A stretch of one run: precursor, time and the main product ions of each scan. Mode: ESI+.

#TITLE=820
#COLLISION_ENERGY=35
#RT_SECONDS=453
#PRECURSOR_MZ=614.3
# m/e	I(rel)
219.0	37
239.3	16
265.3	35
308.3	16
411.1	10
429.3	9
439.3	25
470.9	12
476.1	8
491.7	8
531.7	10
555.6	42
569.6	19
573.4	67
578.4	100
596.4	38
597.2	56
604.7	41

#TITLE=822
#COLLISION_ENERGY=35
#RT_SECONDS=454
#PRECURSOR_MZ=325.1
# m/e	I(rel)
212.1	3
268.1	100
269.2	24

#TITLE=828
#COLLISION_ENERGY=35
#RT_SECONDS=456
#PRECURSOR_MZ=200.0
# m/e	I(rel)
158.8	100

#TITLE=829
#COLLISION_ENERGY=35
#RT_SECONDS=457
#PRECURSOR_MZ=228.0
# m/e	I(rel)
186.8	100

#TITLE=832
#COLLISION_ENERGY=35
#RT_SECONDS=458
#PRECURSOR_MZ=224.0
# m/e	I(rel)
178.1	4
182.9	100
187.9	3
200.9	10
206.0	9
207.1	15
208.1	26
210.1	3

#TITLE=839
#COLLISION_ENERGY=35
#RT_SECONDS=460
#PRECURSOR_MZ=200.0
# m/e	I(rel)
158.8	100

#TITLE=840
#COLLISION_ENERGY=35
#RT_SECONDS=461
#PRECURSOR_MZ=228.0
# m/e	I(rel)
186.8	100

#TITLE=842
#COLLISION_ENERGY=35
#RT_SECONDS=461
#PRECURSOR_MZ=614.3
# m/e	I(rel)
283.1	52
306.5	35
307.6	15
308.6	78
397.1	19
470.4	53
568.3	41
582.1	94
593.3	100
597.1	12

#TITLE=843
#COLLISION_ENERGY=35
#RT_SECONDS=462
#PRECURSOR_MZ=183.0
# m/e	I(rel)
141.8	100

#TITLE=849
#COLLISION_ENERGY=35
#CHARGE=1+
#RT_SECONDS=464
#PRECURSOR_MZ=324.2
# m/e	I(rel)
212.1	3
268.2	100

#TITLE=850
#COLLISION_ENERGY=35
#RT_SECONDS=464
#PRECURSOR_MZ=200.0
# m/e	I(rel)
158.8	100

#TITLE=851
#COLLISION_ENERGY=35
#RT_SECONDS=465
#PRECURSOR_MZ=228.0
# m/e	I(rel)
186.3	5
186.9	100

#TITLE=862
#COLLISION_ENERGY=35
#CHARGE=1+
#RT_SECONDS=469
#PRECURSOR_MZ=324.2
# m/e	I(rel)
212.1	3
268.1	100

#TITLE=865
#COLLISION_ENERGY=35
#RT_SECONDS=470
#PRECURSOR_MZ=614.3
# m/e	I(rel)
306.6	17
307.5	63
310.1	42
353.2	11
415.1	15
452.0	17
471.3	30
551.2	39
569.5	7
572.9	10
590.1	40
593.9	47
597.0	100
597.6	32
606.2	16

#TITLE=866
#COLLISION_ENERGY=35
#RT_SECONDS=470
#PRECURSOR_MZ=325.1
# m/e	I(rel)
268.1	100
269.2	24
289.0	3

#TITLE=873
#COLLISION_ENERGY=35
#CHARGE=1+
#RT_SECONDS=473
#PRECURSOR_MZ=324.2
# m/e	I(rel)
268.2	100

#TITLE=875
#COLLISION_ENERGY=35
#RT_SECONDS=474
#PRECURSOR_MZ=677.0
# m/e	I(rel)
540.7	24
600.8	35
609.1	43
618.8	53
623.2	36
630.9	100
636.6	55
657.7	90
658.9	17

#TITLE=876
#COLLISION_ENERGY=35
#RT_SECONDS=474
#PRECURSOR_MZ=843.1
# m/e	I(rel)
805.1	100

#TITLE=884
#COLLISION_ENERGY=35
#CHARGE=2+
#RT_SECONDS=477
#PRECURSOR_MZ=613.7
# m/e	I(rel)
288.3	9
341.2	30
396.5	7
470.1	13
547.6	14
561.5	26
568.2	13
571.5	21
597.0	18
604.8	100
614.1	11
634.7	15
669.6	46

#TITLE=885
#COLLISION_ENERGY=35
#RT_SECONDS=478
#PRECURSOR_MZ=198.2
# m/e	I(rel)
68.9	35
70.9	12
71.9	15
80.9	37
82.9	100
93.0	38
95.0	38
96.8	71
99.9	35
106.9	48
109.0	20
111.0	43
114.0	23
120.9	43
125.0	18
128.0	25
156.9	17
180.1	20

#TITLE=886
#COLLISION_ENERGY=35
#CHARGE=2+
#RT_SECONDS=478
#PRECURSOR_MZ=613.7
# m/e	I(rel)
176.5	21
333.4	20
341.1	33
411.2	19
418.3	51
505.7	6
561.7	30
567.9	16
568.7	11
575.9	33
591.4	47
592.0	100
617.5	9
852.4	13
1085.1	8
1145.2	22

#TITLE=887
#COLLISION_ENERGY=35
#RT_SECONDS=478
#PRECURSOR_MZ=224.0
# m/e	I(rel)
165.0	4
167.1	4
182.9	100
200.7	8
206.1	11
207.0	18
208.0	29
210.0	3

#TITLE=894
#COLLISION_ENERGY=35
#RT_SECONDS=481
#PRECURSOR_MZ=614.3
# m/e	I(rel)
342.0	9
349.0	15
371.0	11
385.4	24
456.1	24
535.3	9
577.9	7
584.4	57
586.7	19
596.0	100
597.2	35
614.1	43

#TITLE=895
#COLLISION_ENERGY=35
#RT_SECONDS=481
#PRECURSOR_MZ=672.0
# m/e	I(rel)
227.3	46
648.5	38
653.3	100

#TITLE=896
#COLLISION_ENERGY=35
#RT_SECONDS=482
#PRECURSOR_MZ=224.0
# m/e	I(rel)
177.9	5
179.7	5
182.9	100
195.5	3
200.8	9
205.9	7
207.0	18
208.0	26
209.8	4

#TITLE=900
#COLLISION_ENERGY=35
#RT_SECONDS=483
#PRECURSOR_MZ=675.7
# m/e	I(rel)
596.7	100
613.0	40
652.8	51

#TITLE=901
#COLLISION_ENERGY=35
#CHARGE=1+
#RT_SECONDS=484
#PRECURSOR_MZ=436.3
# m/e	I(rel)
260.4	3
332.3	3
391.0	100

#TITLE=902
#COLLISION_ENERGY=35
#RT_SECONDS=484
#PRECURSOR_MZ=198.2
# m/e	I(rel)
66.9	19
68.9	45
71.8	21
78.8	18
80.9	43
82.8	100
92.9	35
94.9	57
97.0	94
99.8	27
106.9	62
111.0	33
113.9	32
120.9	48
125.1	16
128.1	18
163.0	20
180.0	24

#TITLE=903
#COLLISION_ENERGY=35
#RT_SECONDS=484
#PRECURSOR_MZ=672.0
# m/e	I(rel)
335.4	22
573.9	34
625.6	10
649.3	100
653.6	65
654.7	50

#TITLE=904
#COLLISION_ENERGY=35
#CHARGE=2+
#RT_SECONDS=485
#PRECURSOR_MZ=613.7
# m/e	I(rel)
264.8	22
283.3	19
309.5	24
370.8	8
474.6	16
590.8	100
596.9	9
597.5	11
613.5	22

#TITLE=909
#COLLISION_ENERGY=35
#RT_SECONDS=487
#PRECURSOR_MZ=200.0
# m/e	I(rel)
158.8	100

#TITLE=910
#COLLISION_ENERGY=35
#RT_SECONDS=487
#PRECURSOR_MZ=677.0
# m/e	I(rel)
337.5	23
596.4	64
630.2	25
645.1	100
650.5	49
658.8	61

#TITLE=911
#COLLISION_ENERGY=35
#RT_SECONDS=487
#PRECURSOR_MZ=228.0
# m/e	I(rel)
186.8	100

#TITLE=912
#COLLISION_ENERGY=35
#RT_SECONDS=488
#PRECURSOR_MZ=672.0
# m/e	I(rel)
351.2	30
390.4	23
591.5	25
633.5	46
636.0	20
648.3	100
653.8	26

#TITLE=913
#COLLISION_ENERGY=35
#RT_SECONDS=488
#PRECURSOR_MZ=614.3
# m/e	I(rel)
269.0	10
307.3	47
381.0	23
530.6	27
567.8	17
587.4	100
591.7	26
595.9	17
599.9	56

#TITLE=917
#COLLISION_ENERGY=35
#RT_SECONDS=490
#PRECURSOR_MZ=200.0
# m/e	I(rel)
158.8	100

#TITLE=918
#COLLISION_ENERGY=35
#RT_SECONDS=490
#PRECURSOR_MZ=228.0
# m/e	I(rel)
186.9	100

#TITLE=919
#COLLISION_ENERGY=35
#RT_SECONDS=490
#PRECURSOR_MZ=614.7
# m/e	I(rel)
283.2	20
308.5	43
353.3	83
371.3	13
381.3	38
546.5	32
553.1	25
559.0	66
560.9	36
568.3	85
574.1	100
596.6	68
597.3	78

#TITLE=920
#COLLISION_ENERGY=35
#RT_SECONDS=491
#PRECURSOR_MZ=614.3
# m/e	I(rel)
221.1	15
283.1	11
300.7	26
306.2	37
309.7	24
517.7	83
532.9	21
562.3	23
569.6	30
573.1	43
591.7	56
596.9	100

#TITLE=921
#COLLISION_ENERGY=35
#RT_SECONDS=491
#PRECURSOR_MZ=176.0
# m/e	I(rel)
109.0	5
120.1	7
129.9	17
134.0	10
135.0	93
147.4	5
148.1	25
153.0	9
155.0	3
157.9	100
160.8	7
162.2	5
164.4	4

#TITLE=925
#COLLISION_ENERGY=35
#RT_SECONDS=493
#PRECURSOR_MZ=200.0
# m/e	I(rel)
158.8	100

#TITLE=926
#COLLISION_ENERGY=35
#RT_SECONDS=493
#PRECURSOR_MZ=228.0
# m/e	I(rel)
186.9	100

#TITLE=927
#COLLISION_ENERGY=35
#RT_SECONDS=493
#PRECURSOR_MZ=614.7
# m/e	I(rel)
307.5	41
343.7	33
483.7	100
535.8	97
542.2	19
553.6	39
569.7	45
596.7	80
597.4	42
611.0	40

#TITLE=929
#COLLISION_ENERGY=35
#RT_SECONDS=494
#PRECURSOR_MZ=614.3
# m/e	I(rel)
281.1	29
323.3	14
341.4	48
411.2	33
429.2	27
470.3	20
471.7	45
506.8	30
511.5	25
517.6	100
552.6	27
573.7	19
575.9	91
583.6	33
592.6	76
596.2	64
597.7	27
605.3	65

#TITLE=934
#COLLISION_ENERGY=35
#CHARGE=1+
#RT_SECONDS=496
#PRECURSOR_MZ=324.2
# m/e	I(rel)
212.1	3
268.1	100

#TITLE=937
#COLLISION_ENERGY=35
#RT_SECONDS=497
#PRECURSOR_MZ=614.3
# m/e	I(rel)
297.1	23
307.2	21
358.3	11
415.2	100
528.1	82
538.1	34
540.6	12
551.8	18
557.1	23
560.6	20
569.4	17
571.4	22
581.9	91
585.3	7
596.5	12
597.1	13
601.5	46

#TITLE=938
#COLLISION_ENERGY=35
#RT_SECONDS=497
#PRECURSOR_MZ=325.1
# m/e	I(rel)
212.0	4
268.2	100
269.2	22

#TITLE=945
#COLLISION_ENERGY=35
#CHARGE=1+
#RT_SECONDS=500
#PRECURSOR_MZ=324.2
# m/e	I(rel)
212.1	3
268.1	100

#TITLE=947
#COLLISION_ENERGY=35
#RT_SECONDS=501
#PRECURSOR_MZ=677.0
# m/e	I(rel)
415.1	82
557.6	58
579.3	24
590.0	9
631.1	16
658.5	100
660.0	24

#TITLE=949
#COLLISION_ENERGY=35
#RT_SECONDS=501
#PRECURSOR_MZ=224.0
# m/e	I(rel)
178.0	8
182.9	100
196.1	4
200.7	10
206.1	9
207.1	11
208.1	33
210.1	5

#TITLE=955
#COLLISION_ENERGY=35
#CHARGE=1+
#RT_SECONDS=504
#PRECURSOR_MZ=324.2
# m/e	I(rel)
212.1	3
268.1	100

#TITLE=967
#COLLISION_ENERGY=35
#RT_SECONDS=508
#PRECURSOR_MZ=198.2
# m/e	I(rel)
68.9	35
71.9	16
78.9	20
80.9	39
83.0	100
85.9	15
93.0	46
95.0	47
97.0	73
100.0	27
107.0	48
111.0	28
114.0	35
120.9	46
125.0	23
128.0	31
156.1	16
180.0	27

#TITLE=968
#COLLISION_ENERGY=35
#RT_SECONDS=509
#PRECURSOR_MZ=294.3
# m/e	I(rel)
173.0	3
249.0	100
252.7	3

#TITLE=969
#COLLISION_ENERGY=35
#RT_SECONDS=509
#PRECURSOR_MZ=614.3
# m/e	I(rel)
176.8	68
212.9	33
221.4	69
243.4	35
293.2	22
323.1	73
330.6	68
341.1	36
511.7	77
534.7	81
541.7	100
547.4	51
597.4	32
600.3	44

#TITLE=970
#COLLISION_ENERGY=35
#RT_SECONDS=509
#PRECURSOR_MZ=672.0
# m/e	I(rel)
489.9	54
516.5	61
583.8	15
599.9	39
603.8	13
614.9	15
635.8	41
646.8	16
653.8	100

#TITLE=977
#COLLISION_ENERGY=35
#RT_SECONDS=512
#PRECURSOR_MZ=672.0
# m/e	I(rel)
221.2	18
250.2	13
286.2	10
290.8	40
321.9	13
397.1	42
452.0	9
520.9	19
523.3	10
626.0	26
651.2	68
653.7	75
655.5	100

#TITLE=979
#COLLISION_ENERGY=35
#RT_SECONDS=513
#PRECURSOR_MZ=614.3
# m/e	I(rel)
411.5	63
439.0	17
511.5	13
534.5	22
542.8	36
549.7	17
555.2	16
564.7	67
569.3	29
576.6	88
583.9	100
596.8	48
601.8	25
605.5	50
614.6	24

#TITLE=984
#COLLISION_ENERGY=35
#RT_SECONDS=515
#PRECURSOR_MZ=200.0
# m/e	I(rel)
158.8	100
181.9	3

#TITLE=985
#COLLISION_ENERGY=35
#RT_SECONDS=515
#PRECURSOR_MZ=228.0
# m/e	I(rel)
186.8	100
210.0	4

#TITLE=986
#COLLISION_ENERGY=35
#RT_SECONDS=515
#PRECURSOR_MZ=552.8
# m/e	I(rel)
423.2	27
457.2	91
471.9	41
507.5	77
511.8	67
516.6	23
528.8	100
535.6	64
552.7	88

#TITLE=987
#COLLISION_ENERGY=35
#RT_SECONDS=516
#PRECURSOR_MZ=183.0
# m/e	I(rel)
141.8	100

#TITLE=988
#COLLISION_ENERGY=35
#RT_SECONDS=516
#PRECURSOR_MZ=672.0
# m/e	I(rel)
567.5	21
599.7	42
628.8	29
630.0	36
642.0	100
653.8	7
672.2	46

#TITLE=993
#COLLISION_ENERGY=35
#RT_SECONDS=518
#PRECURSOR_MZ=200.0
# m/e	I(rel)
158.8	100
182.1	4

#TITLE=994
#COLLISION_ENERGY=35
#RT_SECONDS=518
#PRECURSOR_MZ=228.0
# m/e	I(rel)
186.8	100
210.1	3

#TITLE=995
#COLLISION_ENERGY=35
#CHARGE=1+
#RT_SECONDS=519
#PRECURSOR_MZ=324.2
# m/e	I(rel)
268.2	79
269.1	100
271.1	4
288.9	12
307.1	4

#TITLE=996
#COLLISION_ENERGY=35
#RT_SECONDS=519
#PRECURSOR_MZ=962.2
# m/e	I(rel)
936.3	100

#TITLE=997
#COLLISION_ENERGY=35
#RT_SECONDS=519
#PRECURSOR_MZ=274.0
# m/e	I(rel)
137.1	16
154.1	23
163.1	15
164.5	18
169.1	30
187.1	14
201.9	21
217.1	39
228.1	42
232.9	56
235.5	16
246.1	30
250.8	42
253.9	38
255.4	69
256.0	100
257.0	18
259.5	27

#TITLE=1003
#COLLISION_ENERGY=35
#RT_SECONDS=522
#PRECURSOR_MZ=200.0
# m/e	I(rel)
158.8	100

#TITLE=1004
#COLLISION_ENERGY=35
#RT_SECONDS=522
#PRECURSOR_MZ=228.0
# m/e	I(rel)
186.9	100

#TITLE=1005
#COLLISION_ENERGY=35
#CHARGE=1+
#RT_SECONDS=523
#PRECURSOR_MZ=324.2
# m/e	I(rel)
268.1	74
269.2	100
270.9	3
288.9	12
307.2	4

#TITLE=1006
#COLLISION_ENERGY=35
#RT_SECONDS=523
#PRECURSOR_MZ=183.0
# m/e	I(rel)
141.8	100

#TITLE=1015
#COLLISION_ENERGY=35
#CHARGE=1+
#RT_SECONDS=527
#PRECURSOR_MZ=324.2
# m/e	I(rel)
268.1	100

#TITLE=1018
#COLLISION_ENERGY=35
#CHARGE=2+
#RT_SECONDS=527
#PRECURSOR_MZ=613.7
# m/e	I(rel)
425.1	16
473.3	48
494.1	25
569.2	96
577.6	16
596.1	71
604.8	70
614.1	100
853.6	36
1057.1	51

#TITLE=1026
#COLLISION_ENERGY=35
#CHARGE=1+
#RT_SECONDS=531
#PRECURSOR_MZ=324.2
# m/e	I(rel)
268.1	100

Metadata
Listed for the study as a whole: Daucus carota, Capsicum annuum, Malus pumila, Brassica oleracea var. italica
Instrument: LTQ-FT (Thermo Fisher Scientific)
Sample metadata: organism: Vitis sp.; tissue: flesh of fruit; isolate: KDRI2022_SE62_KP007
Project: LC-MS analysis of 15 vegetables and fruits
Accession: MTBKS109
